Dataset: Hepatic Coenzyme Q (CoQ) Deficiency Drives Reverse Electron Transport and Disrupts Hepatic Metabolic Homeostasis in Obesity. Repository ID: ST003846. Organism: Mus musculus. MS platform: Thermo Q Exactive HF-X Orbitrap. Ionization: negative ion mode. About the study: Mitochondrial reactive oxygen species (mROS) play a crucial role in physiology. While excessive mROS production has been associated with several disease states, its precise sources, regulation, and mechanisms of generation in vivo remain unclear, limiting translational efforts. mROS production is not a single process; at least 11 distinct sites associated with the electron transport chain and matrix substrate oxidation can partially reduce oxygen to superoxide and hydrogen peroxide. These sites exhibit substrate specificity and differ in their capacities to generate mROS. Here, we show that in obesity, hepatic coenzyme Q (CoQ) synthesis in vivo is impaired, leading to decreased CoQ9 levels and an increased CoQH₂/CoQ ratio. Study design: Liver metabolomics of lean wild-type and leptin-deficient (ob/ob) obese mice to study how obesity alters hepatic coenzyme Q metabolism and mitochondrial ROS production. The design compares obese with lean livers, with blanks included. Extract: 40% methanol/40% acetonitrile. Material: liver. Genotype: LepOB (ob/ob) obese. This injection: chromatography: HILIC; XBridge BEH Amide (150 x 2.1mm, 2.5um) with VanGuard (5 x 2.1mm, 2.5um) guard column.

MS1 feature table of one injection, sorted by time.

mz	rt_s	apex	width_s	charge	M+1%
418.882	570	1.9e4	11	-	-
98.974	570	1.7e4	13	-	-
118.952	570	1.7e4	17	-	-
334.126	570	1.6e4	10	-	-
424.899	570	1.6e4	10	-	-
256.950	570	1.4e4	7	-	-
358.869	570	1.3e4	11	-	-
440.947	570	1.3e4	24	-	-
402.917	570	1.3e4	10	-	-
276.895	570	1.3e4	10	-	-
316.933	570	1.2e4	17	-	-
200.955	571	4.8e4	26	-	-
278.932	571	2.0e4	21	-	-
378.981	571	1.4e4	5	-	-
197.903	571	1.3e4	20	-	-
341.026	573	1.6e4	8	-	-
136.962	573	1.3e4	24	-	-
341.974	574	2.5e4	7	-	-
222.015	575	8.2e4	8	-	-
304.018	575	3.7e4	7	-	-
259.971	575	3.3e4	8	-	-
326.000	575	2.8e4	7	-	-
237.989	575	2.3e4	6	-	-
217.989	575	1.4e4	7	-	-
243.997	575	1.2e4	7	-	-
232.979	577	1.5e5	44	-	-
155.947	577	5.8e4	44	-	-
233.924	577	3.4e4	44	-	-
156.944	577	2.5e4	21	-	-
124.007	577	2.0e4	22	-	-
395.088	577	1.7e4	6	-	-
190.036	577	1.5e4	6	-	-
210.932	577	1.3e4	24	-	-
298.001	577	1.3e4	7	-	-
205.160	577	1.2e4	30	-	-
100.986	578	1.0e5	42	-	-
146.046	578	4.4e4	7	-	-
651.117	578	4.4e4	6	-	-
233.979	578	1.4e4	41	-	-
114.936	578	1.3e4	15	-	-
384.033	583	3.4e4	7	-	-
146.966	583	1.7e4	10	-	-
211.002	583	1.3e4	9	-	-
519.157	584	5.7e4	15	1	20
371.036	584	2.1e4	6	-	-
242.965	584	2.1e4	9	-	-
311.015	584	1.6e4	6	-	-
153.017	584	1.4e4	6	-	-
160.962	585	1.8e4	9	-	-
154.062	585	1.5e4	17	-	-
204.971	587	1.3e5	18	-	-
261.038	587	2.1e4	7	-	-
260.026	587	1.5e4	10	-	-
212.033	590	5.2e4	9	-	-
310.902	590	4.0e4	52	-	-
178.984	590	2.0e4	20	-	-
136.967	591	1.3e5	6	-	-
208.935	591	3.7e4	31	-	-
252.486	591	2.1e4	6	-	-
338.067	591	1.3e4	7	-	-
82.030	593	1.0e5	61	-	-
523.990	593	2.8e4	10	-	-
469.986	593	2.3e4	10	-	-
792.019	593	2.3e4	8	-	-
317.922	593	1.8e4	11	-	-
314.894	593	1.8e4	13	-	-
530.007	593	1.7e4	11	-	-
582.013	593	1.6e4	8	-	-
336.028	594	1.3e5	11	-	-
448.004	594	1.2e5	11	1	10
676.053	594	7.0e4	12	1	23
304.061	594	6.8e4	12	-	-
633.127	594	6.4e4	14	1	28
207.830	594	6.0e4	25	-	-
683.051	594	5.2e4	8	-	-
716.024	594	5.0e4	11	1	33
684.050	594	4.7e4	8	2	45
321.993	594	4.3e4	11	-	-
319.044	594	4.1e4	8	-	-
354.499	594	3.5e4	10	-	-
270.856	594	3.3e4	12	-	-
260.071	594	3.2e4	10	-	-
94.975	594	3.0e4	12	-	-
366.990	594	2.9e4	8	-	-
306.067	594	2.9e4	15	-	-
655.109	594	2.7e4	12	-	-
776.046	594	2.6e4	15	-	-
571.023	594	2.5e4	8	-	-
398.509	594	2.4e4	10	-	-
323.991	594	2.4e4	10	-	-
695.542	594	2.4e4	8	-	-
670.062	594	2.3e4	19	-	-
395.501	594	2.3e4	8	-	-
205.035	594	2.3e4	10	-	-
337.523	594	2.3e4	12	-	-
306.077	594	2.3e4	12	-	-
239.970	594	2.2e4	18	-	-
428.478	594	2.0e4	12	-	-
694.543	594	2.0e4	7	-	-
683.552	594	1.9e4	7	-	-
672.561	594	1.9e4	8	-	-
184.986	594	1.7e4	16	-	-
706.032	594	1.7e4	7	-	-
320.985	594	1.6e4	11	-	-
770.030	594	1.5e4	14	-	-
778.044	594	1.4e4	10	-	-
128.035	594	1.4e4	25	-	-
368.989	594	1.3e4	9	-	-
772.028	594	1.3e4	11	-	-
417.487	595	2.3e4	11	-	-
738.005	595	2.2e4	14	-	-
272.854	595	2.1e4	14	-	-
137.908	595	2.0e4	12	-	-
677.092	595	1.4e4	12	-	-
294.887	595	1.2e4	13	-	-
417.322	595	1.2e4	75	-	-
179.919	597	9.5e4	41	-	-
138.965	597	7.3e4	22	-	-
355.498	597	2.2e4	10	-	-
209.828	597	1.8e4	12	-	-
409.500	597	1.5e4	12	-	-
740.004	597	1.4e4	12	-	-
671.057	597	1.4e4	11	-	-
182.933	597	1.4e4	36	-	-
436.502	597	1.4e4	11	-	-
469.479	597	1.4e4	14	-	-
334.026	598	7.4e4	20	2	30
92.977	598	5.8e4	23	-	-
251.838	598	5.4e4	26	-	-
180.924	598	4.0e4	27	-	-
689.047	598	2.2e4	22	-	-
135.929	598	2.1e4	27	-	-
132.840	598	1.4e4	26	-	-
121.014	598	1.3e4	48	-	-
344.020	598	1.2e4	12	-	-
181.917	600	4.6e4	18	-	-
161.885	600	3.6e4	20	-	-
216.796	600	2.1e4	30	-	-
265.075	600	2.1e4	60	-	-
163.882	600	1.6e4	20	-	-
180.813	600	1.5e4	15	-	-
202.860	600	1.5e4	23	-	-
160.908	601	1.5e5	33	-	-
667.065	601	1.4e5	20	1	35
116.899	601	1.4e5	26	-	-
114.920	601	1.3e5	33	-	-
236.759	601	1.3e5	23	-	-
159.887	601	1.0e5	25	-	-
82.030	601	9.8e4	78	-	-
122.985	601	8.2e4	9	-	-
179.038	601	8.2e4	122	-	-
116.918	601	8.1e4	30	-	-
244.059	601	7.3e4	11	-	-
182.059	601	7.2e4	9	-	-
155.874	601	6.8e4	58	-	-
118.897	601	6.0e4	28	-	-
212.800	601	5.4e4	26	-	-
149.109	601	5.0e4	190	-	-
214.798	601	4.6e4	32	-	-
293.176	601	4.2e4	40	-	-
216.924	601	4.2e4	28	-	-
201.855	601	3.9e4	35	-	-
203.853	601	3.8e4	27	-	-
280.036	601	3.8e4	11	-	-
157.872	601	3.1e4	19	-	-
238.757	601	2.9e4	18	-	-
227.794	601	2.8e4	37	-	-
175.953	601	2.7e4	20	-	-
855.128	601	2.6e4	7	-	-
406.086	601	2.4e4	8	-	-
194.877	601	2.3e4	8	-	-
202.946	601	2.3e4	23	-	-
422.051	601	2.1e4	15	-	-
425.146	601	1.9e4	8	-	-
362.039	601	1.9e4	9	-	-
140.987	601	1.9e4	28	-	-
221.082	601	1.8e4	18	-	-
204.988	601	1.7e4	11	-	-
171.066	601	1.7e4	32	-	-
131.071	601	1.6e4	26	-	-
182.940	601	1.6e4	23	-	-
268.851	601	1.6e4	46	-	-
182.922	601	1.6e4	20	-	-
280.974	601	1.5e4	8	-	-
247.007	601	1.4e4	25	-	-
288.120	601	1.3e4	5	-	-
256.809	601	1.3e4	21	-	-
324.083	602	3.9e4	11	-	-
428.068	602	2.7e4	13	-	-
156.999	602	1.6e4	35	-	-
286.991	602	1.4e4	15	-	-
132.840	602	1.3e4	12	-	-
197.093	602	1.3e4	46	-	-
161.884	604	1.5e4	26	-	-
140.925	604	1.4e4	32	-	-
145.062	604	1.3e4	25	-	-
341.026	605	8.1e4	8	-	-
604.070	605	5.4e4	5	-	-
178.816	605	5.0e4	35	-	-
200.955	605	4.0e4	14	-	-
442.088	605	3.6e4	5	-	-
346.065	605	3.4e4	13	-	-
336.776	605	2.8e4	48	-	-
160.962	605	2.5e4	8	-	-
334.778	605	2.3e4	45	-	-
122.022	605	2.2e4	8	-	-
236.948	605	2.1e4	9	-	-
141.047	605	2.1e4	56	-	-
135.093	605	2.0e4	40	-	-
94.997	605	1.3e4	42	-	-
200.950	605	1.3e4	17	-	-
378.981	605	1.2e4	7	-	-
119.035	606	7.9e4	40	-	-
289.115	606	5.7e4	8	-	-
176.817	606	3.8e4	27	-	-
281.004	606	1.7e4	7	-	-
132.896	606	1.6e4	26	-	-
294.765	606	1.6e4	44	-	-
80.012	606	1.3e4	25	-	-
242.965	606	1.2e4	7	-	-
278.001	608	2.0e4	45	-	-
194.877	608	1.7e4	11	-	-
206.950	608	1.5e4	29	-	-
195.914	608	1.5e4	29	-	-
309.088	609	4.8e4	7	-	-
270.893	609	1.4e4	25	-	-
197.998	609	1.2e4	29	-	-
192.879	610	4.7e4	36	-	-
181.917	610	3.4e4	14	-	-
221.031	610	3.0e4	34	-	-
333.530	610	2.7e4	7	-	-
257.016	610	1.7e4	32	-	-
260.952	610	1.7e4	28	-	-
218.922	610	1.4e4	32	-	-
180.813	610	1.4e4	17	-	-
198.990	611	2.9e4	23	-	-
178.984	611	2.4e4	29	-	-
254.811	611	1.2e4	14	-	-
100.986	614	1.0e5	7	-	-
371.538	614	3.2e4	7	-	-
402.995	619	1.3e5	10	1	9
338.774	619	1.4e4	49	-	-
194.877	620	1.5e4	18	-	-
424.977	620	1.4e4	9	-	-
579.027	622	2.5e4	7	-	-
198.991	622	1.9e4	58	-	-
140.987	623	1.9e4	25	-	-
231.135	625	2.3e4	6	-	-
121.030	626	1.4e5	52	-	-
182.989	626	2.5e4	195	-	-
181.917	626	2.2e4	126	-	-
111.009	626	2.0e4	22	-	-
192.023	630	1.4e4	23	-	-
100.986	632	1.2e5	43	-	-
141.108	632	1.3e4	16	-	-
349.054	634	3.1e4	7	-	-
326.074	636	3.6e4	9	-	-
653.156	636	2.3e4	7	-	-
387.118	639	5.8e4	9	1	13
141.048	653	1.7e4	27	-	-
356.104	656	1.5e4	25	-	-
113.025	656	1.3e4	34	-	-
164.978	661	1.3e4	53	-	-
188.940	662	1.0e5	140	-	-
158.910	662	9.6e4	14	-	-
665.215	662	1.9e4	15	-	-
247.049	662	1.8e4	21	-	-
146.966	664	8.6e4	43	-	-
376.907	664	2.5e4	134	-	-
101.981	664	1.7e4	93	-	-
230.022	664	1.3e4	18	-	-
246.981	665	1.2e5	258	-	-
270.943	665	1.1e5	154	-	-
142.996	665	7.3e4	319	-	-
328.984	665	4.6e4	235	-	-
134.973	665	2.9e4	155	-	-
368.977	665	2.1e4	232	-	-
204.913	665	1.8e4	142	-	-
410.988	665	1.2e4	189	-	-
228.932	667	8.9e4	139	-	-
286.974	667	7.0e4	241	-	-
179.038	667	6.4e4	87	-	-
310.935	667	6.1e4	139	-	-
144.976	667	5.3e4	152	-	-
294.904	667	3.6e4	130	-	-
334.896	667	2.1e4	124	-	-
146.909	667	2.0e4	133	-	-
345.016	667	1.7e4	94	-	-
434.949	667	1.5e4	159	-	-
116.973	667	1.4e4	145	-	-
140.987	669	2.1e4	22	-	-
286.917	669	1.2e4	150	-	-
162.960	671	1.3e5	154	-	-
78.959	671	9.0e4	87	-	-
352.946	671	4.2e4	157	-	-
392.938	671	2.2e4	83	-	-
214.833	671	1.9e4	138	-	-
143.992	673	1.4e4	46	-	-
416.899	673	1.2e4	50	-	-
158.910	674	7.8e4	20	-	-
742.069	674	4.5e4	11	1	23
141.047	679	2.2e4	22	-	-
505.989	689	1.1e5	17	1	9
527.970	689	1.7e4	14	-	-
136.863	696	1.2e5	14	-	-
270.003	696	4.6e4	108	-	-
141.047	696	1.6e4	17	-	-
158.911	705	6.8e4	22	-	-
423.030	705	1.3e4	31	-	-
136.863	707	1.3e5	9	-	-
157.873	720	1.3e4	44	-	-
158.910	722	9.0e4	20	-	-
232.764	722	7.8e4	34	-	-
140.986	722	1.8e4	9	-	-
198.991	722	1.8e4	62	-	-
271.999	724	1.8e4	107	-	-
158.911	727	7.9e4	10	-	-
198.991	733	1.6e4	23	-	-
482.962	745	1.3e4	20	-	-
535.084	746	3.0e4	16	2	38
141.047	746	2.1e4	17	-	-
140.925	746	1.7e4	15	-	-
452.893	746	1.7e4	90	-	-
155.066	746	1.2e4	145	-	-
273.883	748	1.7e4	22	-	-
140.987	753	2.0e4	17	-	-
158.911	757	8.5e4	24	-	-
213.086	757	3.7e4	14	-	-
414.985	757	1.6e4	33	-	-
300.010	759	1.5e4	39	-	-
179.038	760	6.0e4	24	-	-
230.766	760	4.8e4	23	-	-
251.961	760	2.1e4	116	-	-
374.992	760	2.1e4	35	-	-
236.759	760	1.7e4	19	-	-
356.943	760	1.7e4	32	-	-
192.955	760	1.6e4	95	-	-
510.935	760	1.4e4	41	-	-
456.996	760	1.2e4	26	-	-
158.910	763	9.8e4	8	-	-
180.957	771	1.5e5	184	1	4
158.910	771	1.3e5	6	-	-
117.019	771	6.3e4	33	-	-
404.971	771	4.7e4	45	-	-
263.013	771	3.1e4	89	-	-
421.002	771	2.9e4	35	-	-
444.963	771	2.7e4	46	-	-
141.048	771	2.1e4	56	-	-
332.982	771	1.8e4	35	-	-
486.974	771	1.8e4	41	-	-
468.924	771	1.8e4	39	-	-
438.946	771	1.8e4	33	-	-
283.029	771	1.7e4	28	-	-
398.954	771	1.6e4	32	-	-
173.105	771	1.6e4	13	-	-
480.957	771	1.5e4	26	-	-
463.013	771	1.4e4	36	-	-
526.966	771	1.3e4	9	-	-
462.907	771	1.3e4	38	-	-
296.937	772	7.2e4	7	-	-
180.941	772	6.8e4	7	-	-
240.908	772	6.5e4	6	-	-
294.942	772	6.4e4	7	-	-
312.898	772	4.7e4	9	-	-
239.911	772	4.2e4	7	-	-
156.943	772	4.1e4	7	-	-
237.916	772	3.9e4	7	-	-
156.997	772	3.9e4	10	-	-
314.894	772	3.7e4	7	-	-
158.993	772	3.6e4	10	-	-
177.949	772	3.6e4	7	-	-
260.952	772	3.5e4	7	-	-
100.968	772	3.2e4	9	-	-
316.889	772	3.1e4	7	-	-
200.986	772	3.0e4	7	-	-
175.953	772	2.7e4	13	-	-
318.885	772	2.6e4	6	-	-
179.945	772	2.4e4	7	-	-
305.023	772	2.4e4	50	-	-
235.920	772	2.4e4	7	-	-
294.888	772	2.2e4	9	-	-
147.030	772	2.0e4	10	-	-
103.004	772	1.9e4	9	-	-
158.939	772	1.7e4	7	-	-
317.923	772	1.5e4	9	-	-
298.933	772	1.5e4	11	-	-
315.927	772	1.4e4	9	-	-
296.883	772	1.2e4	7	-	-
238.870	774	4.7e4	9	-	-
237.871	774	4.2e4	10	-	-
234.872	774	4.2e4	9	-	-
639.100	774	2.7e4	7	2	43
242.873	774	2.5e4	10	-	-
162.894	774	2.3e4	7	-	-
236.871	774	2.2e4	10	-	-
160.893	774	1.3e4	11	-	-
240.871	775	7.0e4	9	-	-
239.872	775	2.4e4	9	-	-
156.895	775	1.3e4	10	-	-
200.945	776	1.8e4	8	-	-
